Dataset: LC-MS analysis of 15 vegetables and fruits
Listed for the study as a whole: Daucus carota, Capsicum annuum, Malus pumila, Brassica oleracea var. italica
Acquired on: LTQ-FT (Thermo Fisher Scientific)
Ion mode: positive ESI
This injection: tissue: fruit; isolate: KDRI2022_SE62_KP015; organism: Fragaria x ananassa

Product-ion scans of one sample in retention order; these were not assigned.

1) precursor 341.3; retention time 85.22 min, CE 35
mz: 108.9; 122.9; 150.9; 247.1; 249.4; 273.0; 296.5; 301.3; 307.2; 325.2
norm. int.: 2; 2; 1; 3; 1; 2; 1; 3; 9; 100

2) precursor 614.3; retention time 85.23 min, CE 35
mz: 195.2; 422.3; 443.2; 554.6; 567.3; 568.3; 572.4; 591.2; 596.3; 597.2
norm. int.: 45; 40; 92; 50; 100; 42; 77; 55; 90; 53

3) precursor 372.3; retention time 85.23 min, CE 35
mz: 280.2; 297.8; 323.2; 326.2; 331.3; 341.0; 354.3; 355.2; 362.8; 363.4
norm. int.: 45; 2; 2; 100; 2; 1; 12; 2; 1; 3

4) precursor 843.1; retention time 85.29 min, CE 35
mz: 355.1; 433.3; 506.3; 680.7; 736.8; 755.0; 781.6; 783.3; 798.5; 824.3
norm. int.: 24; 28; 29; 42; 33; 23; 26; 28; 34; 100

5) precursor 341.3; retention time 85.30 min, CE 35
mz: 109.0; 111.0; 123.0; 134.8; 136.9; 247.3; 249.3; 255.2; 307.3; 325.3
norm. int.: 1; 1; 1; 1; 3; 4; 1; 1; 6; 100

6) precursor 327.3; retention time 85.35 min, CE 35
mz: 96.9; 129.0; 213.2; 214.1; 227.2; 228.1; 250.2; 282.2; 292.1; 310.2
norm. int.: 3; 5; 4; 5; 3; 4; 6; 10; 3; 100

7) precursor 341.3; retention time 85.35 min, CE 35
mz: 109.0; 110.9; 122.9; 130.9; 247.2; 273.2; 297.0; 301.2; 307.2; 325.3
norm. int.: 2; 1; 2; 1; 3; 1; 2; 2; 8; 100

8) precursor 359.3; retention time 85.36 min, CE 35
mz: 205.0; 233.2; 251.3; 265.2; 271.2; 273.1; 315.2; 323.2; 341.2; 342.0
norm. int.: 2; 2; 12; 9; 2; 2; 2; 8; 100; 5

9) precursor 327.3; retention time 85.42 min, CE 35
mz: 213.2; 214.2; 228.0; 249.2; 250.3; 282.2; 292.1; 300.1; 310.2; 311.0
norm. int.: 3; 4; 7; 3; 7; 13; 6; 4; 100; 5

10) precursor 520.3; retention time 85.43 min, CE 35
mz: 184.1; 265.4; 271.1; 272.1; 309.2; 443.4; 462.6; 499.6; 502.4; 503.2
norm. int.: 40; 2; 9; 10; 2; 2; 2; 2; 100; 4

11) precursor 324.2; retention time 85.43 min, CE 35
mz: 212.1; 268.1; 306.3
norm. int.: 4; 100; 1

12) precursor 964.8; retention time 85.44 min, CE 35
mz: 606.6; 620.4; 665.7; 756.9; 802.5; 901.6; 918.5; 949.1
norm. int.: 65; 100; 43; 44; 75; 75; 48; 66

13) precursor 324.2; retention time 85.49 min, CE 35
mz: 212.0; 268.2; 306.2
norm. int.: 4; 100; 1

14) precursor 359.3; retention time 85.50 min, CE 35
mz: 211.2; 233.4; 247.3; 251.2; 265.3; 315.3; 318.2; 323.3; 341.2; 350.3
norm. int.: 3; 3; 3; 21; 8; 5; 5; 8; 100; 3

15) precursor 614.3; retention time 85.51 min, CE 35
mz: 449.4; 451.5; 499.4; 540.7; 547.6; 567.2; 567.9; 572.2; 595.7; 596.5
norm. int.: 24; 23; 25; 25; 27; 26; 30; 100; 74; 36

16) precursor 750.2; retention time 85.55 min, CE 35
mz: 421.4; 471.5; 573.3; 619.3; 620.5; 646.5; 652.2; 661.4; 731.6; 732.7
norm. int.: 55; 33; 33; 32; 53; 41; 32; 77; 100; 75

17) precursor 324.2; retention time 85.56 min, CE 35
mz: 212.1; 268.2; 306.2
norm. int.: 3; 100; 1

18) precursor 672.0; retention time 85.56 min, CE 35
mz: 358.2; 409.3; 524.4; 573.3; 626.3; 635.3; 638.2; 653.4; 654.4; 655.5
norm. int.: 37; 34; 33; 68; 55; 38; 67; 100; 42; 34

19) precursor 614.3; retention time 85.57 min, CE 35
mz: 382.0; 395.7; 415.3; 509.7; 555.3; 565.2; 568.3; 572.7; 595.7; 596.4
norm. int.: 19; 21; 23; 26; 35; 27; 34; 70; 27; 100

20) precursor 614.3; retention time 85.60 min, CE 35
mz: 313.2; 376.4; 523.1; 525.4; 532.8; 572.3; 573.3; 576.2; 595.6; 596.4
norm. int.: 34; 45; 44; 35; 56; 88; 41; 39; 68; 100

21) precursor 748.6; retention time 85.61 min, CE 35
mz: 398.6; 434.2; 498.1; 600.6; 611.7; 631.3; 659.6; 702.0; 730.4; 740.0
norm. int.: 49; 43; 35; 100; 72; 52; 52; 56; 69; 53

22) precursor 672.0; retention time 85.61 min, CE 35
mz: 278.4; 437.3; 469.5; 523.5; 583.1; 583.7; 626.8; 635.1; 641.4; 653.4
norm. int.: 17; 17; 20; 22; 30; 16; 15; 15; 18; 100

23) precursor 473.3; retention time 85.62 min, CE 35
mz: 267.0; 307.2; 325.3; 342.9; 355.4; 381.2; 399.3; 427.2; 432.2; 455.4
norm. int.: 2; 3; 23; 10; 2; 55; 41; 2; 2; 100

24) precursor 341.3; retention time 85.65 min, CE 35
mz: 121.0; 135.0; 157.0; 173.0; 231.1; 245.1; 247.3; 299.2; 305.3; 323.2
norm. int.: 6; 7; 3; 2; 5; 3; 7; 3; 4; 100

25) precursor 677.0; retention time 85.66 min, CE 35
mz: 314.4; 325.2; 340.9; 369.7; 461.3; 463.2; 527.3; 586.4; 591.0; 659.2
norm. int.: 17; 18; 36; 26; 16; 20; 15; 16; 16; 100

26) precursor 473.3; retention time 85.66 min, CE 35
mz: 261.3; 289.4; 307.2; 325.2; 342.7; 381.4; 399.3; 437.5; 455.3
norm. int.: 1; 2; 2; 23; 4; 48; 38; 3; 100

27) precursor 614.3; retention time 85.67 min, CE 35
mz: 438.6; 553.3; 555.6; 558.1; 567.6; 571.8; 578.3; 582.6; 596.7; 597.5
norm. int.: 34; 34; 57; 40; 42; 100; 56; 71; 40; 57

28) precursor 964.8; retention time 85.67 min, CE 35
mz: 341.2; 409.3; 412.2; 535.3; 590.7; 780.2; 903.8; 923.3; 945.8; 947.0
norm. int.: 29; 89; 50; 100; 77; 38; 52; 27; 61; 38

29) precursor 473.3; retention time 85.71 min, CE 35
mz: 261.3; 279.3; 289.4; 307.3; 325.2; 343.0; 381.3; 399.4; 437.4; 455.3
norm. int.: 1; 1; 1; 2; 24; 7; 57; 39; 1; 100

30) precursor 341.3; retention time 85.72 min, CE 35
mz: 111.0; 123.0; 203.0; 233.2; 247.3; 297.2; 301.2; 307.3; 310.2; 325.2
norm. int.: 1; 1; 1; 1; 3; 2; 2; 8; 1; 100

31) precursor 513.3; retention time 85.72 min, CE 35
mz: 283.3; 309.4; 312.8; 356.8; 439.4; 440.5; 455.2; 466.9; 485.4; 495.3
norm. int.: 11; 10; 11; 10; 100; 23; 8; 8; 8; 72

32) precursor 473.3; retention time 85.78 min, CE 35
mz: 308.2; 325.2; 326.3; 343.4; 381.3; 382.4; 399.3; 400.3; 455.5; 456.4
norm. int.: 4; 15; 23; 5; 25; 48; 18; 40; 33; 100

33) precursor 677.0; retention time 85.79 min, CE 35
mz: 272.9; 400.5; 547.5; 614.1; 626.5; 630.2; 640.9; 658.3; 659.1; 659.7
norm. int.: 32; 47; 46; 42; 39; 80; 100; 32; 32; 42

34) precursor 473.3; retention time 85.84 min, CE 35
mz: 325.2; 326.3; 342.9; 344.0; 381.3; 382.3; 399.4; 400.4; 455.3; 456.4
norm. int.: 9; 23; 4; 7; 24; 52; 13; 34; 21; 100

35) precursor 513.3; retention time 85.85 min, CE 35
mz: 267.0; 309.4; 325.4; 355.3; 392.9; 439.4; 453.2; 495.3; 496.3; 505.2
norm. int.: 6; 6; 7; 7; 7; 100; 10; 74; 11; 11

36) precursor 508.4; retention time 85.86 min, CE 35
mz: 182.1; 183.9; 203.1; 304.4; 388.4; 402.5; 448.7; 461.3; 476.8; 490.4
norm. int.: 9; 28; 10; 8; 18; 13; 11; 17; 16; 100

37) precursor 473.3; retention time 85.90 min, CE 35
mz: 308.2; 325.2; 326.2; 344.0; 381.3; 382.3; 399.3; 400.4; 455.3; 456.4
norm. int.: 3; 11; 24; 2; 22; 50; 14; 35; 28; 100

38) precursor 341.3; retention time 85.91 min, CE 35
mz: 109.0; 122.9; 175.0; 189.0; 247.2; 248.6; 297.1; 307.1; 325.2
norm. int.: 1; 1; 1; 1; 3; 1; 1; 6; 100

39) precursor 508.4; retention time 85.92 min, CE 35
mz: 184.1; 297.4; 318.9; 336.4; 337.2; 388.5; 424.0; 490.4; 499.5; 508.7
norm. int.: 14; 8; 9; 8; 8; 19; 8; 100; 9; 7

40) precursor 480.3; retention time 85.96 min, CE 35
mz: 178.9; 249.1; 265.2; 308.2; 336.3; 339.4; 379.4; 419.2; 462.2; 463.4
norm. int.: 2; 3; 1; 2; 2; 91; 2; 6; 100; 3

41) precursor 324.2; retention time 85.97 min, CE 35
mz: 212.1; 268.2; 306.3
norm. int.: 3; 100; 1

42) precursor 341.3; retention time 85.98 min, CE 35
mz: 108.9; 122.9; 185.1; 247.2; 249.2; 297.2; 301.3; 307.2; 325.2
norm. int.: 1; 3; 1; 2; 1; 2; 4; 9; 100

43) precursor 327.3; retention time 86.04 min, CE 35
mz: 129.0; 213.1; 214.0; 228.1; 250.3; 282.2; 292.2; 309.2; 310.2; 311.1
norm. int.: 3; 3; 4; 3; 6; 8; 5; 3; 100; 4

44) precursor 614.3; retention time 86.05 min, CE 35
mz: 176.9; 305.7; 494.4; 525.5; 567.7; 568.5; 576.0; 595.6; 596.5; 597.2
norm. int.: 44; 65; 72; 52; 41; 83; 72; 100; 96; 72

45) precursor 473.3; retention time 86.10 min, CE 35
mz: 307.4; 325.3; 343.0; 381.4; 382.7; 399.4; 417.1; 432.3; 437.4; 455.4
norm. int.: 4; 19; 6; 51; 2; 46; 2; 3; 2; 100

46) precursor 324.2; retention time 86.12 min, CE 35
mz: 212.0; 268.2; 306.3
norm. int.: 3; 100; 1

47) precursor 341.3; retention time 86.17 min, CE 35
mz: 108.9; 121.0; 135.0; 165.1; 173.1; 245.1; 247.2; 299.3; 305.2; 323.3
norm. int.: 2; 5; 5; 3; 3; 4; 8; 3; 4; 100

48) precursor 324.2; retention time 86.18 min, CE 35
mz: 212.0; 268.1; 306.2
norm. int.: 3; 100; 2

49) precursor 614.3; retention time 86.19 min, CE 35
mz: 306.5; 443.4; 473.7; 483.0; 502.3; 567.5; 572.4; 581.9; 595.6; 596.7
norm. int.: 26; 28; 28; 36; 25; 42; 59; 32; 54; 100

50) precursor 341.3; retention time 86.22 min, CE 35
mz: 120.9; 135.0; 149.0; 183.1; 187.1; 245.2; 247.3; 299.3; 305.3; 323.2
norm. int.: 5; 5; 3; 2; 3; 3; 8; 4; 3; 100

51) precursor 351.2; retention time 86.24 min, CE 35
mz: 102.9; 118.9; 131.0; 133.1; 147.1; 149.1; 161.1; 175.1; 203.1; 333.2
norm. int.: 7; 11; 100; 16; 14; 6; 12; 7; 65; 19

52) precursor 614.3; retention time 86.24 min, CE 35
mz: 342.7; 473.7; 533.4; 539.4; 572.2; 579.4; 581.7; 596.3; 597.4; 605.3
norm. int.: 50; 65; 100; 49; 94; 49; 52; 97; 50; 59

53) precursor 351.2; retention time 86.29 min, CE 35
mz: 105.0; 119.0; 120.9; 131.0; 133.1; 147.1; 149.0; 161.1; 203.2; 333.2
norm. int.: 7; 9; 9; 100; 12; 11; 8; 6; 69; 17

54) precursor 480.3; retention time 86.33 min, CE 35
mz: 265.3; 308.4; 339.4; 408.5; 419.2; 420.0; 443.2; 444.5; 461.6; 462.3
norm. int.: 4; 2; 81; 1; 6; 1; 1; 1; 9; 100

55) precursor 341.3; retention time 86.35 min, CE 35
mz: 109.0; 111.2; 122.9; 134.9; 247.4; 249.2; 283.3; 301.2; 307.2; 325.2
norm. int.: 2; 2; 3; 2; 3; 2; 1; 3; 6; 100

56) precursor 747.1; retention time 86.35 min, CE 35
mz: 334.4; 453.4; 535.3; 645.7; 685.7; 705.6; 709.2; 728.5; 729.6; 746.9
norm. int.: 68; 63; 88; 100; 55; 70; 72; 97; 71; 49

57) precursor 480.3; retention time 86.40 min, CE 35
mz: 308.5; 339.3; 390.7; 419.2; 461.7; 462.3; 463.3
norm. int.: 3; 82; 1; 7; 7; 100; 2

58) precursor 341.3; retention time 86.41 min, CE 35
mz: 111.0; 122.9; 131.0; 137.0; 185.1; 247.3; 249.4; 301.4; 307.2; 325.3
norm. int.: 1; 2; 2; 2; 1; 2; 1; 2; 9; 100

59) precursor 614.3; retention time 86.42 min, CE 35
mz: 237.1; 308.4; 391.5; 497.2; 555.5; 567.7; 572.3; 579.4; 596.3; 597.3
norm. int.: 73; 82; 52; 49; 55; 90; 78; 59; 100; 52

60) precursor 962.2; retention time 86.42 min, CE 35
mz: 453.3; 480.3; 549.4; 569.6; 581.1; 605.9; 627.3; 668.3; 743.4; 793.6
norm. int.: 81; 67; 57; 91; 61; 100; 68; 80; 77; 99

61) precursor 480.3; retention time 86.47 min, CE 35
mz: 216.6; 308.4; 339.4; 417.5; 419.1; 438.3; 453.4; 461.5; 462.3; 463.5
norm. int.: 1; 6; 100; 3; 6; 1; 2; 6; 91; 2

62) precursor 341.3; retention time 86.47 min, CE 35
mz: 109.0; 111.0; 123.0; 135.1; 171.0; 247.3; 255.2; 301.2; 307.3; 325.2
norm. int.: 3; 2; 2; 3; 2; 2; 1; 3; 8; 100

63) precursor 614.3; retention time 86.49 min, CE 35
mz: 326.0; 421.5; 433.3; 485.8; 555.2; 572.3; 573.2; 579.2; 596.4; 597.3
norm. int.: 30; 27; 37; 28; 31; 83; 40; 100; 81; 52

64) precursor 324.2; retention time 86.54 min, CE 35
mz: 212.0; 268.1
norm. int.: 3; 100

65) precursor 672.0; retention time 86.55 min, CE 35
mz: 247.0; 309.3; 448.2; 614.8; 617.5; 625.5; 626.5; 639.6; 653.5; 654.5
norm. int.: 45; 55; 29; 39; 40; 42; 28; 37; 100; 44

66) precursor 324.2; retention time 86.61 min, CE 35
mz: 212.1; 268.1
norm. int.: 4; 100

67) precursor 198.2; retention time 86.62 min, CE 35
mz: 68.9; 80.8; 82.9; 92.9; 94.9; 97.0; 99.9; 107.0; 120.9; 128.0
norm. int.: 44; 58; 100; 46; 47; 78; 33; 58; 55; 32

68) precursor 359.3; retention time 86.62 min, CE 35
mz: 121.0; 149.0; 247.1; 251.3; 265.3; 285.0; 312.7; 323.3; 341.3; 342.3
norm. int.: 3; 6; 4; 18; 12; 3; 3; 3; 100; 5

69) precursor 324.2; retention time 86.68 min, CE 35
mz: 211.9; 268.2
norm. int.: 3; 100

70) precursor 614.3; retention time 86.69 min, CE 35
mz: 349.3; 365.3; 543.6; 556.0; 561.0; 572.2; 579.1; 582.2; 596.4; 597.1
norm. int.: 31; 59; 26; 27; 24; 67; 30; 39; 100; 76

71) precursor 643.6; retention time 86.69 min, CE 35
mz: 357.0; 454.8; 499.3; 569.4; 593.2; 601.7; 609.7; 625.0; 625.7; 626.5
norm. int.: 31; 30; 34; 100; 39; 32; 42; 68; 81; 35

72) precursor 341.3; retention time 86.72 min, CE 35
mz: 121.0; 135.0; 149.0; 183.0; 187.0; 245.1; 247.2; 299.1; 305.3; 323.3
norm. int.: 5; 6; 3; 2; 3; 4; 9; 3; 4; 100

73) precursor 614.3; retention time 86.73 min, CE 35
mz: 265.1; 294.1; 345.4; 368.5; 414.1; 509.5; 542.2; 567.4; 579.2; 596.1
norm. int.: 56; 50; 46; 68; 48; 44; 54; 79; 64; 100

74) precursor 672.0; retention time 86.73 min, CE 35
mz: 295.3; 423.5; 424.4; 439.4; 481.4; 507.3; 585.7; 597.4; 635.5; 644.4
norm. int.: 100; 57; 46; 51; 80; 43; 59; 45; 55; 43

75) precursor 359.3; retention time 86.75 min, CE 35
mz: 135.0; 187.0; 247.3; 251.2; 263.1; 265.2; 313.4; 315.3; 323.3; 341.2
norm. int.: 4; 5; 5; 17; 4; 8; 4; 4; 7; 100

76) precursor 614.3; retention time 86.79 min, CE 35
mz: 367.5; 369.2; 547.1; 553.7; 555.3; 566.5; 572.4; 583.1; 596.3; 597.0
norm. int.: 27; 32; 25; 25; 20; 24; 100; 24; 46; 17

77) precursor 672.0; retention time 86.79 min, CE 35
mz: 389.5; 423.2; 441.7; 453.1; 485.7; 515.9; 613.1; 625.6; 635.5; 653.5
norm. int.: 17; 18; 25; 22; 29; 22; 21; 24; 26; 100

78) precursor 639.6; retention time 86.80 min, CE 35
mz: 371.2; 387.4; 389.3; 406.7; 452.1; 553.4; 565.4; 611.5; 621.0; 621.8
norm. int.: 53; 31; 89; 55; 30; 34; 35; 52; 100; 71

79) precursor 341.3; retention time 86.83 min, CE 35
mz: 109.0; 123.0; 151.0; 175.1; 179.2; 247.3; 301.3; 307.2; 325.2; 326.2
norm. int.: 2; 3; 1; 2; 1; 3; 2; 6; 100; 1

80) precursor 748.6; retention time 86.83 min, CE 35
mz: 411.2; 479.1; 618.1; 667.3; 669.3; 681.2; 710.4; 713.2; 730.6; 739.8
norm. int.: 23; 27; 24; 31; 34; 22; 16; 100; 44; 30

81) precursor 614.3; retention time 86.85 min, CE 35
mz: 440.2; 451.4; 554.9; 562.4; 564.5; 569.1; 572.3; 573.3; 582.6; 597.0
norm. int.: 60; 47; 38; 35; 44; 68; 57; 65; 37; 100

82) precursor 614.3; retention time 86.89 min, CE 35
mz: 287.1; 417.3; 484.4; 567.7; 568.7; 572.4; 573.4; 583.4; 596.3; 597.2
norm. int.: 32; 40; 47; 40; 37; 67; 84; 44; 100; 32

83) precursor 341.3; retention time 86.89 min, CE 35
mz: 123.1; 136.9; 175.0; 189.1; 247.2; 249.2; 297.9; 301.2; 307.2; 325.2
norm. int.: 3; 2; 2; 2; 3; 3; 2; 4; 7; 100

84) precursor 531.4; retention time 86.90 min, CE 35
mz: 311.0; 357.3; 389.7; 401.3; 415.6; 439.0; 443.3; 471.4; 473.5; 513.0
norm. int.: 29; 15; 17; 16; 30; 26; 29; 26; 23; 100

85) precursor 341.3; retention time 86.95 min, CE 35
mz: 123.0; 151.0; 247.2; 249.3; 296.7; 301.2; 307.3; 324.2; 325.2; 334.5
norm. int.: 3; 1; 3; 3; 1; 4; 6; 2; 100; 2

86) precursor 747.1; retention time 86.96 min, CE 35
mz: 354.9; 391.2; 557.3; 647.2; 688.8; 710.4; 718.8; 725.8; 728.5; 729.2
norm. int.: 56; 84; 53; 63; 56; 63; 56; 54; 81; 100

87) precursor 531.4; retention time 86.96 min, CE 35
mz: 280.8; 309.2; 415.1; 457.2; 459.7; 471.7; 472.6; 484.8; 501.5; 513.5
norm. int.: 46; 49; 86; 81; 69; 62; 70; 45; 100; 69

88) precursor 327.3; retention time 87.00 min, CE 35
mz: 96.6; 142.9; 214.1; 227.1; 228.1; 250.2; 282.2; 292.2; 309.6; 310.3
norm. int.: 3; 4; 5; 4; 4; 7; 9; 6; 10; 100

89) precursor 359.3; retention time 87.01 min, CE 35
mz: 132.8; 175.9; 184.5; 247.2; 251.2; 265.4; 296.4; 319.0; 322.9; 341.2
norm. int.: 3; 3; 3; 6; 15; 12; 2; 4; 3; 100

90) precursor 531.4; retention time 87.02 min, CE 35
mz: 194.9; 252.3; 321.1; 325.1; 403.4; 415.4; 457.2; 484.9; 512.9; 513.5
norm. int.: 35; 37; 48; 35; 41; 68; 47; 58; 73; 100

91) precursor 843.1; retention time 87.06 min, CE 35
mz: 263.2; 365.9; 499.5; 547.2; 668.2; 745.5; 783.6; 797.1; 824.5; 827.2
norm. int.: 29; 27; 20; 20; 21; 41; 30; 26; 100; 42

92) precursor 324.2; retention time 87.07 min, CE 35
mz: 212.0; 268.2; 306.3
norm. int.: 3; 100; 1

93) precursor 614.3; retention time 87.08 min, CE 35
mz: 274.6; 370.4; 407.3; 437.8; 452.3; 530.2; 572.3; 573.2; 582.7; 596.4
norm. int.: 32; 32; 30; 37; 50; 35; 61; 33; 36; 100

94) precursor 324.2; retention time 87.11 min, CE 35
mz: 212.0; 268.2
norm. int.: 3; 100

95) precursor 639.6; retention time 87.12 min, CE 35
mz: 322.9; 369.3; 371.3; 387.0; 389.3; 509.5; 551.0; 593.2; 611.5; 621.6
norm. int.: 18; 18; 25; 24; 81; 25; 19; 32; 19; 100

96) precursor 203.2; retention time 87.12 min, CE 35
mz: 80.9; 94.9; 107.0; 109.1; 119.0; 120.9; 133.0; 147.0; 161.0; 175.1
norm. int.: 17; 44; 50; 32; 22; 23; 35; 100; 56; 49

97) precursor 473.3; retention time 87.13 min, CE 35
mz: 279.4; 311.2; 325.2; 329.1; 332.9; 343.0; 381.4; 399.3; 408.9; 455.4
norm. int.: 3; 4; 32; 3; 3; 17; 86; 56; 6; 100

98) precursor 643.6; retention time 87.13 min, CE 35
mz: 271.4; 407.1; 435.3; 453.4; 552.4; 594.2; 607.3; 625.2; 625.9; 634.4
norm. int.: 30; 28; 34; 31; 29; 63; 41; 100; 55; 33

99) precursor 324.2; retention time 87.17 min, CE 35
mz: 212.1; 268.1; 306.2
norm. int.: 4; 100; 1

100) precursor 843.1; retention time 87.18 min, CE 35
mz: 313.2; 375.0; 381.3; 414.3; 501.1; 579.2; 584.3; 796.7; 806.3; 825.4
norm. int.: 57; 87; 90; 100; 65; 68; 91; 57; 53; 90

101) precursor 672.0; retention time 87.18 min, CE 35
mz: 310.2; 351.1; 409.2; 483.4; 511.2; 583.2; 625.5; 651.4; 653.5; 655.3
norm. int.: 42; 33; 43; 35; 40; 41; 100; 38; 66; 43

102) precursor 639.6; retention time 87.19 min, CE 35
mz: 359.4; 371.2; 389.3; 406.7; 509.5; 551.3; 561.5; 611.3; 621.5; 622.3
norm. int.: 11; 10; 44; 26; 9; 17; 10; 18; 100; 14

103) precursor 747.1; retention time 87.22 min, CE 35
mz: 355.2; 513.4; 539.1; 584.7; 600.5; 671.9; 687.5; 700.1; 728.5; 729.4
norm. int.: 32; 54; 35; 38; 43; 36; 54; 44; 100; 49

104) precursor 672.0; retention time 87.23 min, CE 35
mz: 265.4; 329.0; 349.4; 513.2; 523.9; 625.3; 651.5; 653.4; 654.4; 655.4
norm. int.: 18; 21; 14; 21; 14; 27; 20; 100; 24; 19

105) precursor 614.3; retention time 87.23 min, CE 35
mz: 395.3; 426.7; 525.3; 526.2; 560.6; 572.2; 573.4; 595.4; 596.3; 597.2
norm. int.: 29; 26; 44; 30; 24; 100; 34; 43; 100; 29

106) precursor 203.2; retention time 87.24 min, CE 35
mz: 80.9; 94.9; 106.9; 109.0; 118.8; 121.0; 133.0; 147.0; 161.0; 175.0
norm. int.: 16; 49; 47; 37; 23; 29; 43; 100; 54; 54

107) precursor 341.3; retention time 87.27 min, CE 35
mz: 121.0; 135.0; 157.0; 169.0; 173.0; 187.1; 247.3; 299.3; 305.2; 323.3
norm. int.: 4; 4; 2; 2; 2; 2; 7; 4; 5; 100

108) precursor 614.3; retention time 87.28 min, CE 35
mz: 353.2; 381.3; 421.1; 546.5; 551.0; 555.5; 559.8; 572.4; 582.3; 596.4
norm. int.: 65; 35; 28; 52; 51; 34; 28; 82; 56; 100

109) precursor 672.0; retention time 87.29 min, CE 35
mz: 397.2; 481.2; 499.6; 540.4; 577.3; 582.3; 627.7; 653.2; 654.2; 655.4
norm. int.: 20; 21; 22; 20; 27; 22; 22; 100; 32; 36

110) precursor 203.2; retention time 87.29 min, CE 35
mz: 80.9; 94.9; 107.0; 108.9; 118.9; 121.0; 133.0; 147.0; 161.0; 175.1
norm. int.: 19; 48; 54; 40; 22; 26; 42; 100; 57; 52

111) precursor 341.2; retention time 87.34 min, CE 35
mz: 109.1; 122.9; 137.1; 249.2; 255.1; 273.4; 301.2; 307.2; 324.6; 325.2
norm. int.: 2; 2; 3; 2; 2; 2; 5; 9; 6; 100

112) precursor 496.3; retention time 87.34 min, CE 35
mz: 184.1; 298.1; 317.0; 368.3; 436.5; 450.0; 452.3; 460.1; 478.4; 479.3
norm. int.: 100; 1; 1; 2; 1; 2; 2; 2; 64; 2

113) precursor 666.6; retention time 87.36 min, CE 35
mz: 231.3; 321.7; 448.3; 479.2; 509.0; 568.2; 597.3; 613.1; 648.3; 649.4
norm. int.: 36; 33; 35; 34; 43; 51; 48; 43; 100; 99

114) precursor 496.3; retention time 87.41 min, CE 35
mz: 184.1; 382.1; 419.4; 438.6; 451.4; 454.9; 460.5; 477.3; 478.5; 479.4
norm. int.: 100; 2; 2; 3; 2; 3; 4; 4; 66; 4

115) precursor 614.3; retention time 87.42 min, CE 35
mz: 374.4; 375.1; 511.7; 554.9; 565.2; 572.5; 573.4; 582.7; 595.6; 596.4
norm. int.: 23; 32; 25; 37; 30; 89; 45; 34; 65; 100

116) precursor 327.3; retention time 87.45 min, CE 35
mz: 111.0; 128.9; 214.0; 228.2; 249.2; 250.2; 282.2; 292.3; 309.6; 310.2
norm. int.: 3; 3; 4; 6; 3; 5; 11; 3; 10; 100

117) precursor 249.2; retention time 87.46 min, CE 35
mz: 100.9; 114.9; 117.0; 134.9; 173.0; 174.8; 193.0; 203.0; 207.1; 231.1
norm. int.: 6; 38; 13; 4; 100; 5; 3; 2; 2; 13

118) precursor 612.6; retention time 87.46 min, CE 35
mz: 361.6; 379.1; 507.9; 555.6; 567.6; 571.4; 577.0; 580.6; 594.2; 595.3
norm. int.: 33; 35; 28; 25; 36; 30; 28; 24; 100; 96
